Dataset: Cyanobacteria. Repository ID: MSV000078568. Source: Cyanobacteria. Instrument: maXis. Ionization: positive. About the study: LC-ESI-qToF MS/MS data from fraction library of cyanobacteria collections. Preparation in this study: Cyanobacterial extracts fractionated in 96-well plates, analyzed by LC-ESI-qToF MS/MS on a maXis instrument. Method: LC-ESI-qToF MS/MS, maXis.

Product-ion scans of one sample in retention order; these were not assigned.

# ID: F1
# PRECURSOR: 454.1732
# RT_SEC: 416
95.0474, 3401; 107.0817, 3125; 122.0702, 3264; 141.9872, 3401; 153.0301, 3401;
165.0460, 3679; 196.0567, 3054; 197.0557, 3054; 198.1418, 3264; 204.1737, 3679;
215.1443, 3542; 227.1423, 4444; 253.1367, 6040; 300.7632, 3957; 317.2230, 3332;
331.2425, 3054; 341.2089, 3957; 344.7183, 3054; 363.2645, 3542; 364.8633, 3401;
372.2517, 3957; 375.2043, 3054; 376.1649, 3264; 380.2679, 3470; 389.2276, 3125;
392.2452, 3054; 410.8780, 3193; 421.7615, 3054; 427.0838, 3054; 436.1785, 10000;
437.1835, 3264; 438.1715, 5206; 451.2591, 4026; 452.1793, 4444; 452.2924, 8744;
452.5389, 3332

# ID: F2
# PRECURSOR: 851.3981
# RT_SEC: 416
260.1750, 439; 284.9838, 407; 372.2505, 517; 376.1881, 415; 402.2202, 603;
405.2172, 720; 420.2263, 9468; 421.2299, 2576; 422.2258, 2937; 423.2254, 439;
436.1758, 642; 438.1670, 744; 454.1867, 10000; 455.1929, 1949; 456.1861, 4636;
456.3057, 415; 457.1885, 1346; 458.1771, 806; 458.3253, 486; 459.1858, 486;
460.1923, 470

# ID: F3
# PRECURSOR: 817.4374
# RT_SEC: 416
388.2477, 452; 402.2166, 1103; 405.2131, 452; 420.2266, 10000; 421.2306, 3240;
422.2255, 5210; 423.2346, 1010; 456.1929, 458

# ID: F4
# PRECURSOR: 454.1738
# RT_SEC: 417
101.0398, 2192; 114.1117, 2238; 117.0108, 1952; 125.0925, 2144; 139.0732, 2478;
158.1091, 2287; 159.1143, 2192; 169.1004, 2049; 192.0999, 2144; 193.0777, 1952;
209.1969, 2810; 237.1215, 2095; 245.1541, 2335; 248.1424, 2192; 249.1875, 2001;
253.1389, 2287; 257.1488, 2095; 272.1223, 2381; 295.2485, 2001; 301.1809, 2429;
317.2300, 5096; 323.1599, 2429; 359.1676, 2192; 372.2531, 3764; 373.1482, 2381;
397.7514, 2429; 432.1703, 2144; 434.2727, 3812; 436.1800, 10000; 436.3470, 2049;
437.1844, 3190; 437.3422, 4098; 438.1760, 4384; 440.9323, 2763; 451.2238, 2001;
451.2854, 2238

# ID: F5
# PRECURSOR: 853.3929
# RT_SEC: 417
372.2466, 652; 373.2532, 643; 378.2831, 473; 402.2156, 1884; 404.2082, 482;
405.0247, 411; 412.1335, 455; 420.1800, 812; 420.2271, 10000; 421.2322, 3740;
422.2260, 3115; 423.2239, 1714; 424.2280, 679; 432.2737, 402; 436.1775, 1063;
438.1751, 580; 438.2157, 411; 439.1674, 598; 451.1778, 643; 454.1882, 8672;
455.1941, 3152; 456.1846, 8350; 457.1880, 1536; 458.1823, 2250; 458.3200, 812;
494.2708, 428; 504.2772, 420; 555.7285, 411; 811.7339, 446

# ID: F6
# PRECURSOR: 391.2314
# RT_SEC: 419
171.1203, 8135; 292.1722, 7288; 294.9344, 10000; 299.1341, 8647; 349.1971, 8135;
370.6960, 7118; 389.0657, 5594; 389.2279, 7288; 389.2698, 4915

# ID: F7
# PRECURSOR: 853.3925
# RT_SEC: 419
402.2181, 1059; 404.2143, 588; 420.2275, 10000; 421.2292, 2222; 422.2255, 4033;
423.2259, 497; 436.1770, 608; 438.1764, 490; 454.1890, 5830; 455.1935, 1713;
456.1850, 2927; 457.1819, 837; 458.1822, 680

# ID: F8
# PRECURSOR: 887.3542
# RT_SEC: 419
436.1779, 1210; 437.1680, 456; 438.1773, 625; 454.1884, 10000; 455.1937, 3394;
456.1855, 8706; 457.1895, 2651; 458.1815, 1998; 459.1871, 501

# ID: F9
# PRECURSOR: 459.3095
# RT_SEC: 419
101.9182, 665; 122.0659, 731; 127.0526, 698; 133.1133, 861; 151.0815, 763;
187.8563, 731; 196.0486, 633; 197.0531, 795; 213.1755, 568; 229.0815, 698;
246.1745, 633; 252.0836, 763; 279.1743, 617; 283.2797, 746; 292.1962, 487;
304.2217, 617; 317.2304, 795; 339.2344, 584; 357.7135, 861; 369.2029, 617;
372.2488, 2305; 373.2512, 942; 374.2645, 1185; 375.2123, 876; 386.2024, 731;
398.2616, 665; 404.1604, 828; 406.1716, 568; 438.1839, 552; 439.1697, 1379;
440.1863, 682; 456.1880, 10000; 456.3027, 974; 457.1903, 7695; 457.2924, 731;
457.3353, 503

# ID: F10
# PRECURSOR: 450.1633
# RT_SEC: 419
100.0760, 6139; 119.0892, 8768; 145.1016, 9823; 161.1293, 7895; 165.1229, 7194;
167.0158, 8945; 179.0736, 6840; 197.1509, 8768; 206.0209, 6139; 221.1887, 7544;
258.1875, 7194; 271.1877, 8422; 272.1686, 7194; 295.0780, 10000; 296.1776, 7367;
329.0476, 8245; 352.1714, 6840; 354.1762, 8945; 383.2276, 8599; 398.2959, 7367;
436.1695, 5966; 441.7357, 8422; 442.1709, 6139; 447.3253, 6840; 448.1798, 8245

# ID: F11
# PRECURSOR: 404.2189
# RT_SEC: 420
115.0515, 6121; 131.1003, 5971; 156.0987, 6268; 181.0421, 6121; 197.1315, 7465;
227.8242, 5226; 255.1680, 5674; 275.8920, 7465; 283.3135, 6268; 284.1043, 4925;
285.1087, 5674; 294.2378, 5971; 308.2239, 5820; 312.1711, 5372; 318.9062, 7615;
323.0068, 5226; 350.6979, 5820; 358.2148, 7912; 360.2458, 6268; 360.8868, 5372;
363.6636, 6418; 383.8166, 7168; 387.1970, 5674; 388.2120, 5820; 396.2057, 8063;
401.2769, 10000; 402.2320, 4628; 402.3402, 4180

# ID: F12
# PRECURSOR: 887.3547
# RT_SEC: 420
436.1799, 995; 438.1780, 636; 454.1897, 10000; 455.1917, 1948; 456.1875, 6616;
457.1911, 1748; 458.1839, 1545; 459.1870, 559

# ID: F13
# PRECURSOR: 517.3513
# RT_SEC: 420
137.9748, 6840; 207.0165, 7014; 257.7722, 6313; 263.1332, 7014; 296.7011, 7715;
309.0911, 8945; 319.2191, 7896; 334.9447, 10000; 353.1061, 7014; 360.0668, 6490;
368.1295, 7014; 371.1334, 6840; 372.2961, 7368; 381.2085, 7368; 404.1078, 9299;
405.2460, 6490; 408.1400, 9820; 413.1938, 7368; 420.2227, 6313; 434.2717, 6490;
443.8554, 9118; 454.1968, 6313; 473.3859, 6139; 474.1396, 5611; 497.9383, 7542;
501.0476, 7368; 501.1501, 6490; 503.5948, 6840; 514.1954, 7368

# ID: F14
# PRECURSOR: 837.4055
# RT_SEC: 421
107.0881, 632; 182.1579, 595; 200.1527, 545; 210.1411, 533; 210.1671, 669;
225.0807, 520; 262.3267, 533; 333.1425, 719; 341.2172, 545; 344.9740, 533;
404.2328, 10000; 405.2326, 3594; 406.2318, 6753; 407.1152, 520; 407.2310, 1115;
408.3209, 645; 425.2110, 582; 436.1801, 793; 437.1761, 545; 438.1731, 657;
439.1834, 657; 452.1630, 669; 454.1886, 9370; 455.1925, 3171; 455.2598, 545;
456.1289, 533; 456.1862, 8218; 457.1894, 1920; 458.1864, 595; 459.1967, 743;
482.3137, 520; 640.3242, 582; 757.8591, 669; 759.4454, 793; 773.4891, 545;
835.4017, 545

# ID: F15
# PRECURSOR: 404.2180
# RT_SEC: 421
109.0620, 7169; 109.1036, 6166; 147.0792, 8000; 155.0882, 5834; 167.0828, 6000;
181.9887, 5834; 228.0796, 7003; 239.1413, 7335; 251.2029, 7169; 287.7394, 6837;
324.2456, 7501; 328.2901, 6000; 337.1812, 8000; 344.2201, 7335; 345.7469, 6837;
359.2702, 6166; 362.0370, 6670; 366.2105, 5501; 370.2365, 5834; 372.2230, 6000;
376.1926, 6670; 387.1890, 7668; 388.4472, 6000; 401.7476, 5834; 402.2247, 10000;
402.2564, 8670; 402.3414, 5000

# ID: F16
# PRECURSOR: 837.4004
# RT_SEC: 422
128.0958, 453; 181.9753, 421; 233.1210, 413; 261.1416, 421; 302.9631, 445;
352.2314, 461; 400.9860, 477; 404.2339, 10000; 405.2332, 3179; 406.2295, 5391;
407.2294, 550; 408.2455, 477; 416.0063, 437; 436.1782, 979; 436.8719, 413;
437.2016, 421; 438.1788, 785; 439.1779, 477; 450.8687, 445; 454.1878, 7144;
455.1906, 2881; 456.1876, 6392; 457.1898, 1505; 458.1823, 1230; 458.3150, 656

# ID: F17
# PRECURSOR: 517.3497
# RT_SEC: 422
117.0671, 4513; 134.1165, 4389; 141.0639, 4637; 149.0968, 5611; 170.0079, 4389;
206.1154, 5124; 220.1570, 4389; 224.2066, 5367; 226.9435, 4637; 243.0445, 5611;
261.0580, 10000; 331.2937, 4880; 358.1054, 4389; 368.1255, 5491; 404.1007, 4757;
406.1120, 7805; 420.2389, 5243; 438.2542, 4270; 444.8203, 4270; 454.1828, 3659;
470.1591, 7686; 472.1378, 3903; 515.3152, 4880

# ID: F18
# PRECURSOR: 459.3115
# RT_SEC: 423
165.0591, 402; 245.1640, 409; 292.1895, 1808; 293.1880, 409; 322.1703, 402;
438.1748, 1086; 439.1771, 521; 456.1866, 10000; 457.1869, 4026; 457.2893, 446

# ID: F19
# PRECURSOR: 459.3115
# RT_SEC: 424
232.1663, 523; 247.1844, 440; 288.2292, 529; 292.1881, 2339; 293.1895, 516;
402.2465, 495; 426.2943, 426; 438.1733, 454; 456.1863, 10000; 456.3013, 812;
456.4859, 482; 457.1874, 4341

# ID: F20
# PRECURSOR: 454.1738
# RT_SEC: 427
263.1144, 1934; 434.2834, 1900; 436.1776, 10000; 437.1808, 2140; 438.1777, 3835;
452.1486, 2191; 452.2898, 1986; 452.3747, 2037

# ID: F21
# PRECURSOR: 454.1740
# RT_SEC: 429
196.0490, 1335; 253.1358, 3414; 263.1153, 2508; 436.1780, 10000; 437.1802, 2015;
438.1743, 5416

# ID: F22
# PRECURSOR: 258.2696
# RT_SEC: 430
105.0744, 9336; 111.0102, 3918; 133.0974, 4582; 143.9747, 4917; 164.0389, 9081;
165.0445, 4250; 182.0512, 7919; 186.0421, 4333; 187.9793, 4167; 188.9848, 4084;
189.1709, 3918; 200.0236, 4250; 212.1338, 4167; 218.0260, 10000; 218.0829, 4917;
219.0893, 4333; 227.0751, 8417; 228.0749, 6331; 228.1879, 4499; 229.0764, 4751;
235.1524, 4333; 235.9895, 3749; 236.0804, 7416; 237.0118, 4416; 237.0772, 7167;
238.0779, 7167; 238.1284, 3918; 245.0892, 4751; 246.0844, 3918; 256.1769, 3666;
256.2669, 6502

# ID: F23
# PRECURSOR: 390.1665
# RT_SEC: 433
138.9867, 3332; 145.0994, 3673; 171.0424, 2991; 218.1280, 4272; 219.1041, 3160;
221.1150, 3246; 236.0874, 4783; 253.1361, 2306; 255.1268, 3759; 257.1176, 3160;
259.1803, 5298; 265.1194, 3418; 271.1717, 3759; 276.1864, 3759; 280.2133, 3759;
290.2027, 3504; 291.1563, 3931; 291.2242, 2991; 301.1399, 3673; 321.1783, 10000;
322.1812, 4783; 329.1708, 3160; 333.1623, 3418; 334.1803, 3246; 359.2365, 3332;
365.7391, 3332; 367.4082, 3845; 370.1794, 3246; 372.2847, 3759; 375.3093, 3418;
380.6998, 3246; 387.1899, 4783; 387.2524, 4697; 388.1874, 8115; 388.2381, 4530;
388.2747, 3332

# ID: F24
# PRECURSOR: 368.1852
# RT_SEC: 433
99.0434, 626; 110.0642, 699; 119.0844, 1077; 120.0862, 597; 129.0076, 626;
129.0709, 728; 135.1235, 597; 139.0642, 640; 139.1088, 771; 141.0475, 626;
167.0701, 640; 169.0828, 714; 181.0766, 655; 184.1243, 597; 185.0599, 640;
189.8368, 670; 201.0860, 801; 203.1459, 786; 205.1280, 655; 217.1570, 1223;
235.1246, 1383; 236.0874, 757; 236.1272, 670; 253.1356, 10000; 254.1409, 1688;
255.1319, 2983; 256.1306, 771; 260.0879, 771; 261.8853, 626; 264.0801, 786;
274.9507, 757; 294.2311, 670; 347.1661, 611; 350.1920, 6040; 351.1876, 1644;
352.1780, 917

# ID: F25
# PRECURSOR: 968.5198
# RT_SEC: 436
229.0928, 457; 256.0771, 571; 257.0590, 480; 263.1159, 526; 284.1237, 560;
286.0998, 423; 319.2177, 526; 322.1797, 537; 343.1192, 411; 374.2826, 537;
437.1775, 503; 438.1761, 697; 439.2137, 514; 453.3003, 491; 454.1880, 10000;
454.4579, 537; 455.1903, 3428; 455.2477, 526; 456.1852, 5312; 457.1831, 2274;
458.1783, 1246; 477.3241, 423; 534.0962, 434; 534.2916, 411; 536.1069, 480;
537.3539, 1829; 538.3572, 1097; 538.4241, 537; 539.2327, 446; 539.3621, 468;
591.8232, 606; 598.3974, 434; 624.8335, 434; 666.7225, 446; 691.3208, 446;
792.4041, 491

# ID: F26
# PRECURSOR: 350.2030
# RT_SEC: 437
107.0845, 3740; 113.0276, 3576; 113.0551, 3496; 142.0865, 3496; 152.0588, 3332;
154.0928, 3984; 157.1044, 3416; 161.9789, 3252; 164.0475, 3496; 171.1068, 3496;
175.1134, 3740; 176.0021, 3657; 192.0886, 3901; 193.0553, 3657; 207.0959, 3576;
209.0856, 4308; 213.1023, 4389; 218.1720, 4472; 222.1334, 3576; 223.1401, 3496;
224.1402, 5365; 236.1384, 3496; 241.1717, 3332; 252.2315, 3657; 265.1507, 3740;
267.1574, 3416; 267.1834, 3576; 272.1941, 3416; 303.1734, 3740; 305.2111, 5204;
327.1648, 3416; 332.2025, 10000; 334.1933, 4633; 347.6877, 4064; 348.0886, 3901;
348.2929, 5204

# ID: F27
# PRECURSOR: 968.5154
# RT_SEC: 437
283.9930, 413; 287.1310, 429; 315.2086, 469; 321.1767, 405; 398.1797, 429;
436.1742, 623; 454.1892, 10000; 455.1887, 1659; 456.1848, 4653; 457.1898, 1011;
458.1727, 971; 458.7281, 413; 537.3547, 1755; 539.3546, 477

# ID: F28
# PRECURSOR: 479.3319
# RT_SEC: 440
140.1078, 2909; 159.1218, 2424; 165.0920, 2668; 173.1019, 2547; 183.1150, 2424;
207.0990, 3212; 237.1583, 2243; 250.1120, 2909; 255.1388, 2364; 258.1999, 2243;
261.0252, 3091; 283.2023, 2484; 286.2248, 2668; 287.1752, 2547; 291.1520, 3091;
296.8889, 2849; 306.2485, 2547; 321.2734, 2607; 335.0895, 2424; 378.2482, 2547;
379.0654, 2607; 380.2181, 2728; 387.6700, 2484; 391.1853, 2424; 422.1916, 2668;
429.7654, 2424; 433.2260, 2789; 433.8642, 2728; 435.3413, 2484; 438.1948, 2909;
439.3163, 2607; 461.3925, 2547; 476.2721, 5456; 476.3166, 2849; 477.2585, 4668;
477.3148, 10000

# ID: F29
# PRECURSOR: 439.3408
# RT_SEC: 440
95.0842, 2686; 107.0507, 2343; 107.1063, 2686; 109.1012, 5144; 114.0916, 3086;
129.0696, 3144; 147.1182, 3315; 159.1160, 2516; 165.1585, 3144; 166.1268, 2572;
171.1148, 2915; 175.1452, 2686; 184.9944, 2401; 187.1555, 2801; 189.1677, 5031;
199.1469, 2516; 213.1723, 3772; 215.1851, 2742; 225.1548, 2401; 239.1856, 2630;
245.1291, 2401; 257.1928, 2572; 295.2363, 7087; 302.1129, 4286; 310.1765, 5260;
313.2513, 10000; 314.2589, 3543; 320.2646, 5144; 324.3129, 2401; 324.9871, 2630;
339.2569, 2742; 350.2052, 2401; 383.2817, 2686; 390.2254, 3086; 400.8694, 2630;
437.1663, 2686

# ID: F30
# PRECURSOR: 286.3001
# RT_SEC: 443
52.0643, 783; 97.0645, 804; 113.0640, 1058; 119.0871, 1184; 127.1514, 761;
152.9540, 825; 153.1608, 846; 178.0046, 1058; 179.1456, 761; 195.1774, 888;
195.2191, 740; 220.9343, 825; 226.2227, 1311; 242.1286, 804; 251.2281, 888;
262.9103, 740; 268.2991, 550; 269.2984, 677; 271.1026, 846; 273.1810, 952;
284.3307, 10000

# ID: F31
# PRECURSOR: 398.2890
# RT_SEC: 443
111.1148, 7456; 119.0806, 6909; 121.0565, 7638; 122.0967, 7091; 181.1224, 7456;
196.1100, 10000; 199.0981, 6545; 203.1866, 8366; 223.1736, 10000; 246.1122, 8184;
246.8715, 8366; 249.1849, 8908; 263.1234, 7638; 275.1980, 6727; 297.1811, 7273;
302.1944, 6363; 319.1727, 9458; 321.2491, 9822; 329.1850, 6909; 331.1524, 6545;
338.1248, 8002; 339.2644, 6545; 377.2317, 7273; 391.2019, 9094; 395.2711, 7820;
396.1985, 5817; 396.2848, 8544; 396.3363, 7273

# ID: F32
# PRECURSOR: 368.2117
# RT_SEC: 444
97.0704, 3521; 101.0420, 2747; 107.0859, 2677; 134.1027, 2536; 152.0176, 2465;
154.0637, 2888; 157.1074, 2818; 199.1543, 3099; 209.1411, 2254; 211.1463, 2607;
213.1611, 3310; 226.1599, 4578; 228.1547, 2959; 250.1252, 2677; 252.1644, 2536;
254.1575, 2607; 255.1361, 2747; 255.1584, 4227; 279.2244, 2959; 302.2014, 2677;
307.1659, 3099; 309.1663, 2959; 322.2237, 2959; 329.1958, 2677; 339.2346, 3099;
340.2421, 3594; 348.1949, 3310; 350.1798, 2677; 350.2110, 10000; 352.2204, 2394;
366.2108, 9369; 366.2397, 4366; 366.3563, 2114

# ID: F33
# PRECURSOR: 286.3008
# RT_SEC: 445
111.1147, 3772; 165.1510, 3860; 176.0079, 3421; 220.9343, 3421; 227.1486, 4035;
234.9630, 4298; 240.9159, 4123; 284.2964, 3596; 284.3322, 10000

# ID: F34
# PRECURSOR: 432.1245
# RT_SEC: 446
166.0689, 684; 227.1457, 415; 336.1999, 1268; 350.2130, 400; 351.2200, 704;
430.1404, 10000

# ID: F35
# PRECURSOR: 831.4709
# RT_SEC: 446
398.3038, 10000; 399.3057, 2722; 400.3083, 413; 402.2134, 748; 404.2152, 456;
454.1893, 1461; 456.1860, 606

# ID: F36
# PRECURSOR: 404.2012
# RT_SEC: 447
111.0851, 541; 126.9692, 431; 131.0861, 440; 194.0854, 459; 248.1357, 541;
253.1378, 697; 254.1427, 523; 320.2428, 413; 329.0720, 514; 334.0697, 468;
337.1727, 413; 385.1264, 413; 398.3015, 413; 399.3049, 541; 401.3166, 459;
402.2161, 10000

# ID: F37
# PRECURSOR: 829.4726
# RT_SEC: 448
158.9646, 529; 181.0548, 832; 218.9235, 560; 232.1002, 605; 281.1357, 666;
288.9202, 817; 296.8714, 575; 306.1959, 545; 368.2251, 696; 376.3212, 1346;
380.1818, 575; 393.8307, 620; 394.1626, 590; 398.3024, 10000; 399.3047, 3208;
400.3058, 620; 400.3471, 545; 402.2130, 2451; 403.2147, 923; 408.9792, 605;
433.1426, 590; 440.3050, 620; 454.1839, 2693; 455.1874, 666; 456.1824, 787;
457.1819, 560; 472.2199, 590; 475.2437, 560; 519.1247, 560; 553.3514, 666;
630.2485, 620; 651.0538, 545; 670.2736, 620; 731.3856, 620; 752.6817, 787;
774.8041, 832

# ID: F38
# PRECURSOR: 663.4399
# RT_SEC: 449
109.1033, 5292; 135.0791, 4468; 165.1534, 4468; 201.0543, 5409; 207.0876, 4351;
223.9409, 5529; 227.1422, 4351; 235.1427, 4351; 253.1367, 5175; 263.1326, 4351;
275.1942, 4938; 285.1214, 5175; 286.2114, 5058; 295.2182, 4234; 306.1649, 5175;
323.2385, 5058; 326.8916, 4468; 345.2265, 6587; 352.2418, 5292; 359.0921, 4234;
360.2098, 4351; 376.3154, 10000; 377.2309, 4234; 377.3159, 5175; 380.2366, 4234;
383.1558, 4588; 413.0754, 4822; 457.9361, 4351; 478.8132, 4588; 593.2389, 4234;
597.3764, 5292; 607.3856, 4234; 614.4302, 4234; 660.4429, 4938; 660.4889, 4705;
661.4150, 4822

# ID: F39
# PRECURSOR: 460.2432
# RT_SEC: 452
129.0527, 2472; 129.9859, 2582; 133.1042, 3242; 159.1146, 2307; 177.1267, 2527;
205.0338, 2417; 219.0980, 2417; 235.0363, 2527; 252.1239, 4340; 275.1518, 2087;
292.1897, 2856; 298.9233, 2417; 333.2019, 2472; 334.2819, 2472; 347.0285, 2143;
348.1640, 2363; 351.1787, 2197; 372.2575, 3516; 376.8606, 2472; 379.2794, 2143;
392.0251, 3131; 395.2432, 2143; 403.0730, 2197; 413.3231, 2253; 424.2808, 2197;
425.2810, 2802; 434.6573, 2472; 439.2588, 2472; 440.3741, 2417; 441.3733, 2363;
444.3124, 2197; 457.1859, 6701; 457.3042, 2693; 458.0904, 2582; 458.1869, 6538;
458.3177, 10000

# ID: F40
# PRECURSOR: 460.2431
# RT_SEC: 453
107.0877, 2893; 124.1214, 2704; 149.0987, 3209; 164.1087, 4719; 191.1244, 2327;
207.1791, 2704; 221.1408, 3586; 237.1304, 2453; 248.1327, 2769; 277.1642, 2956;
280.1288, 3209; 284.8792, 2391; 292.1867, 6355; 293.1896, 4591; 301.2175, 3020;
312.1559, 2831; 334.2388, 2391; 343.2301, 2642; 349.1701, 2642; 365.2430, 3144;
375.1729, 2327; 377.1880, 2893; 382.2960, 2956; 390.8858, 2516; 391.1653, 2391;
400.1481, 3271; 409.4745, 2327; 424.2907, 4782; 438.2986, 3144; 440.3284, 3082;
441.3721, 3649; 444.2760, 2642; 457.1876, 7360; 457.2787, 4151; 458.1885, 8115;
458.3239, 10000
